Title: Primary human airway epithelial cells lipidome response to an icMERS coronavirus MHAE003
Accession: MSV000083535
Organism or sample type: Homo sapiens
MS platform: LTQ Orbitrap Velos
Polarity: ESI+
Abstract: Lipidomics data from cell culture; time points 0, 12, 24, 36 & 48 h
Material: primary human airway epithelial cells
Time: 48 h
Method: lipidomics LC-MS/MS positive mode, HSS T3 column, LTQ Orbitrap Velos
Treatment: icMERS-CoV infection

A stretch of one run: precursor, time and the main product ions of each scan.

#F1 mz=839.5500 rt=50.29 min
**STRONG** 184.0731
**WEAK** 111.8774; 122.1238; 124.1280; 142.1218; 149.8999; 185.0774; 207.9981; 233.0675; 238.9184; 239.9729; 265.0957; 475.2107

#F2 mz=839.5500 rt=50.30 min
**STRONG** 475.4503; 807.8439; 821.8033
**WEAK** 184.2263; 255.2911; 291.2902; 457.4700; 464.5477; 483.4458; 501.4535; 579.9410; 580.8064; 583.6511; 603.7564; 652.9087; 654.8890; 680.5634; 687.2003; 716.9229; 726.6876; 727.8970; 746.1050; 751.8572; 762.7913; 763.8975; 776.6918; 780.2925; 781.1536; 781.8773; 783.8729; 792.9429; 795.0800; 804.6195; 806.9414; 809.9244; 822.8706

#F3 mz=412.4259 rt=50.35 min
**STRONG** 301.3669; 340.6797; 352.6524; 383.7321
**WEAK** 183.1675; 189.1818; 283.1784; 286.1770; 303.3529; 325.3335; 328.7560; 335.3411; 380.4482; 396.4124; 403.7329

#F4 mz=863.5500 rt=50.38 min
**STRONG** 521.7064; 603.7212; 731.7953; 732.8573; 831.7880; 845.8658
**WEAK** 284.0566; 310.9795; 519.7738; 520.7893; 525.4240; 536.8232; 537.8210; 538.6620; 539.6589; 577.7164; 578.7562; 581.4583; 582.4303; 601.7140; 602.7010; 605.7884; 675.7997; 678.7610; 683.8064; 690.4498; 701.0969; 701.9149; 730.8628; 751.9147; 803.8746; 804.7651; 805.8473; 832.7537; 844.9128; 846.8599

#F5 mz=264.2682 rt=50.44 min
**STRONG** 247.2953
**WEAK** 81.0845; 110.1063; 150.0860; 162.9321; 172.9952; 177.1424; 179.2068; 192.2380; 203.1480; 223.2612; 229.2560; 229.9196; 232.2948; 236.2855

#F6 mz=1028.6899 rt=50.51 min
**STRONG** 1010.8931; 1011.7631
**WEAK** 283.1786; 504.1428; 520.9419; 521.7927; 522.8633; 523.7266; 524.7279; 539.7617; 540.8085; 541.6750; 576.5267; 601.8627; 627.7911; 683.9163; 684.8372; 685.8621; 716.7152; 730.5856; 772.0522; 772.8712; 846.7645; 848.9310; 866.2393; 866.9761; 883.9841; 953.2094; 954.0848; 970.2101; 971.1498; 988.2908; 992.1492; 993.9163; 997.1022; 998.5747

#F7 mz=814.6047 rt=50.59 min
**STRONG** 184.0863; 629.7600
**WEAK** 255.3210; 283.2892; 559.6245; 574.6174; 627.7783; 628.7639; 673.8713; 712.7976; 716.8641; 754.8278; 756.8595; 782.7521; 796.8344; 805.7666

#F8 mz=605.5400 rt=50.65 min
**STRONG** 265.3264; 321.3686; 322.3958; 530.6962
**WEAK** 135.0416; 137.1750; 149.1629; 150.1324; 151.1451; 152.1594; 153.1899; 163.1984; 165.1930; 177.1517; 267.3053; 323.4000; 529.7386; 531.6940; 548.8868; 549.7303; 586.6959; 587.7831

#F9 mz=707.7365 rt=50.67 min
**STRONG** 184.0731; 185.0767; 354.3723
**WEAK** 186.0774

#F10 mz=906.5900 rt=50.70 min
**STRONG** 429.3036; 601.6764; 646.8438; 819.7592; 848.9924; 871.9781; 888.0273; 888.9156; 889.9224
**WEAK** 287.1801; 299.3455; 355.2904; 443.1230; 485.8619; 540.5826; 555.8290; 577.7809; 578.8718; 582.9606; 603.7137; 644.7742; 650.8163; 720.9716; 775.5032; 784.8964; 812.2950; 815.0430; 826.1737; 828.8425; 831.1523; 834.7719; 848.1141; 858.0276; 862.8252; 870.0416; 880.4717

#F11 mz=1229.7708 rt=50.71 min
**STRONG** 412.7852; 513.5139; 799.7085; 847.0662; 906.0892; 965.0049; 1071.2506; 1072.1274; 1088.2646; 1090.1700; 1101.1262; 1113.3212; 1116.4344; 1130.1935; 1212.2719; 1213.2534
**WEAK** 354.8045; 395.4813; 578.6068; 600.6190; 614.9159; 627.5367; 752.7903; 827.8834; 865.1301; 939.0145; 944.8143; 958.9888; 963.8958; 1027.8810; 1038.9346; 1060.6228; 1109.8643; 1197.9879; 1205.4622; 1211.2549

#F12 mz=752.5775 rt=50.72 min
**STRONG** 184.1427; 569.6497; 693.6566
**WEAK** 694.6031

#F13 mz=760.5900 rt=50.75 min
**STRONG** 184.1925; 575.7202
**WEAK** 185.2171; 187.1507; 619.7800; 742.9264

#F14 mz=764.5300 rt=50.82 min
**STRONG** 578.7853; 579.6963
**WEAK** 184.1141; 577.7437; 580.3754; 705.6569; 746.7999

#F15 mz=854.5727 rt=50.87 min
**STRONG** 184.1037; 575.7640; 794.8157; 795.7430; 796.7874; 822.7856; 836.8302; 837.7832
**WEAK** 280.2085; 340.3567; 341.3874; 476.4414; 514.5271; 544.5125; 550.7071; 557.6843; 567.7646; 576.6931; 585.7205; 588.7242; 594.7423; 599.6495; 601.7263; 603.7587; 604.7684; 655.7063; 695.7695; 715.7288; 745.7458; 766.3608; 767.6135; 769.7174; 812.1371; 818.5215; 819.6757; 821.0173

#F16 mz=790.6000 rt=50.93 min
**STRONG** 184.1754; 605.7990
**WEAK** 603.8699; 604.8083; 731.8059; 732.8579; 771.8274; 772.8910; 773.8358

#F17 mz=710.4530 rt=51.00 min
**STRONG** 184.0732; 647.4238
**WEAK** 120.9662; 129.0438; 164.0087; 182.8917; 185.0767; 186.0771; 311.2965; 337.4005; 381.2068; 395.6856; 403.3978; 451.8122; 547.4772; 558.5793; 569.4554; 651.4353

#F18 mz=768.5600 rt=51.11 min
**STRONG** 184.1147; 627.6855; 709.6625
**WEAK** 331.4088; 364.4163; 376.4009; 379.3966; 386.4417; 390.4405; 391.3920; 404.8172; 432.3673; 488.5637; 499.7662; 514.4766; 528.5177; 532.6040; 585.7366; 596.5171; 626.6088; 647.7083; 668.6931; 679.7384; 680.9824; 681.7300; 683.8275; 709.0082; 710.8367; 722.8096; 723.6648; 724.9371; 749.7513; 750.7808

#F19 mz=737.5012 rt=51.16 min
**STRONG** 184.1618; 552.7279; 679.6190
**WEAK** 185.2206; 453.3693; 551.8229; 554.6328; 575.6990; 596.7039; 639.7461; 660.6429; 677.7688; 691.6422; 719.1287; 719.8319; 720.6714

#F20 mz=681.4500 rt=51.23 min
**STRONG** 550.3157; 551.3185; 607.3817; 663.4434
**WEAK** 264.2679; 265.2715; 475.2609; 494.2526; 495.2580; 497.2730; 549.3141; 553.3331; 605.3660; 606.3783

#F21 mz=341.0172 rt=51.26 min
**STRONG** 325.1228
**WEAK** 81.1173; 326.0883

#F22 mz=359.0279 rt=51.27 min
**STRONG** 341.3631
**WEAK** 91.0832; 107.1242; 201.1890; 213.2734; 219.2687; 256.7248; 267.3348; 269.7739; 271.2413; 300.3505; 301.3522; 312.3794; 317.3236; 328.2571; 331.3648; 332.9017; 343.3570

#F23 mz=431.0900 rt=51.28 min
**STRONG** 149.0448; 343.0154; 361.0257
**WEAK** 91.0574; 98.9842; 150.0435; 151.0414; 167.0553; 168.0552; 169.0520; 173.0958; 201.1271; 202.1306; 225.0428; 226.0432; 227.0393; 324.9852; 325.9867; 326.9837; 341.0172; 342.0185; 344.9945; 359.0281; 360.0288

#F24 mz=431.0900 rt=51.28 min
**STRONG** 342.2710; 343.2156
**WEAK** 341.2594; 344.0386; 361.2262

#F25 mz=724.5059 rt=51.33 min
**STRONG** 184.0732; 549.3121; 605.3752; 661.4379
**WEAK** 185.0771; 186.0778; 493.2503; 495.2655; 551.3289; 607.3914; 623.3836; 679.4471

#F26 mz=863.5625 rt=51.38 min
**STRONG** 603.7350; 731.8289; 732.8470; 787.9238; 805.8893; 845.7328
**WEAK** 470.7638; 517.5201; 540.0314; 561.5416; 564.6936; 581.5138; 599.6586; 607.5229; 624.7567; 627.2112; 636.8528; 676.0466; 678.7728; 679.6782; 680.7253; 683.9062; 690.3248; 692.7997; 718.7853; 730.8401; 745.8708; 746.9559; 767.4915; 769.8252; 782.9751; 803.9972; 809.7926; 814.8118; 831.9102; 846.8962

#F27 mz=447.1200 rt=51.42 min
**STRONG** 149.0446; 343.0151; 361.0255
**WEAK** 150.0439; 151.0415; 155.0267; 167.0552; 169.0521; 223.0647; 225.0434; 226.0410; 227.0379; 293.6974; 324.9673; 326.9833; 341.0091; 342.0134; 344.0004; 344.9947; 359.0280; 360.0285; 361.0948; 364.2148; 431.0862

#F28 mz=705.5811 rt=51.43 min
**STRONG** 184.0731; 185.0768; 186.0775
**WEAK** 124.9997; 187.0808

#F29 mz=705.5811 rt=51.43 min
**STRONG** 184.1368; 185.1068
**WEAK** 186.1590; 687.8726; 688.9049

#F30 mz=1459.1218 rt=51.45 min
**STRONG** 703.7957; 756.7504; 939.8477
**WEAK** 685.8921; 717.7782; 757.4968; 770.8041; 940.7109

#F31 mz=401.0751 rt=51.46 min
**STRONG** 300.3181; 365.4521; 371.6613; 382.3778; 384.4502
**WEAK** 137.1210; 149.1918; 171.2057; 199.2129; 216.0529; 254.9500; 265.2937; 284.3152; 289.2908; 299.2780; 327.0603; 339.8610; 340.6708; 343.3994; 359.0727; 369.4441; 372.8024; 392.1117; 392.9752

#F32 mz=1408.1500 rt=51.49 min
**STRONG** 703.8705; 704.8645; 705.8182; 886.9111; 887.9257; 888.9142
**WEAK** 686.8505; 717.8718; 718.8374

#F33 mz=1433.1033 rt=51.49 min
**STRONG** 703.8232; 704.8274; 730.8024; 731.7794; 913.8707; 914.8912
**WEAK** 717.8437; 744.8112; 745.8124

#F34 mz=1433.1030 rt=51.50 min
**STRONG** 703.7870; 730.7783; 913.8781
**WEAK** 717.9335; 744.7788; 914.9485

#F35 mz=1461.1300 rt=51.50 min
**STRONG** 184.0731
**WEAK** 98.9842; 124.9997; 185.0767

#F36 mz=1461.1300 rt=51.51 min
**STRONG** 703.8128; 704.8199; 756.8350; 757.8162; 939.9739; 940.9308; 941.9078
**WEAK** 705.8112; 717.8472; 718.8464; 730.7984; 731.8829; 758.8007; 770.8510; 771.8675; 939.3400

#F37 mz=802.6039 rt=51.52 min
**STRONG** 184.1080; 603.7651; 617.7277; 743.7826; 784.7649
**WEAK** 184.9125; 444.3271; 445.4625; 457.3085; 478.7491; 503.5109; 504.4681; 522.5660; 536.7919; 538.6227; 605.1488; 618.5446; 619.6639; 622.5932; 638.8693; 652.8246; 683.6493; 684.6458; 688.9912; 704.7264; 715.7365; 742.8701; 744.8397; 745.4817; 766.9296; 770.7634; 783.8944; 785.8196; 793.6991

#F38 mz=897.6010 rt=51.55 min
**STRONG** 559.7329; 703.8516; 756.8077; 780.8545; 852.7168; 866.2125; 879.4272; 880.0577
**WEAK** 219.8266; 228.2192; 281.7815; 321.2588; 337.7903; 408.8416; 430.6615; 500.8062; 591.7734; 609.6232; 628.5438; 637.7496; 655.9857; 657.6995; 660.6908; 702.8130; 708.8455; 757.6934; 766.6527; 814.8066; 821.8044; 838.9935; 839.7791; 840.7855; 848.9658; 854.0654; 862.7975; 881.8315

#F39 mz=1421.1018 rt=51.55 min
**STRONG** 703.7859; 718.8066; 901.8353
**WEAK** 685.8607; 718.1778; 732.8652; 821.8730; 900.5138; 902.5892

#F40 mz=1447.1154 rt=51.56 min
**STRONG** 703.8222; 744.8296; 927.9229
**WEAK** 704.7701; 717.8437; 743.8716; 758.8388; 927.3162; 928.6426
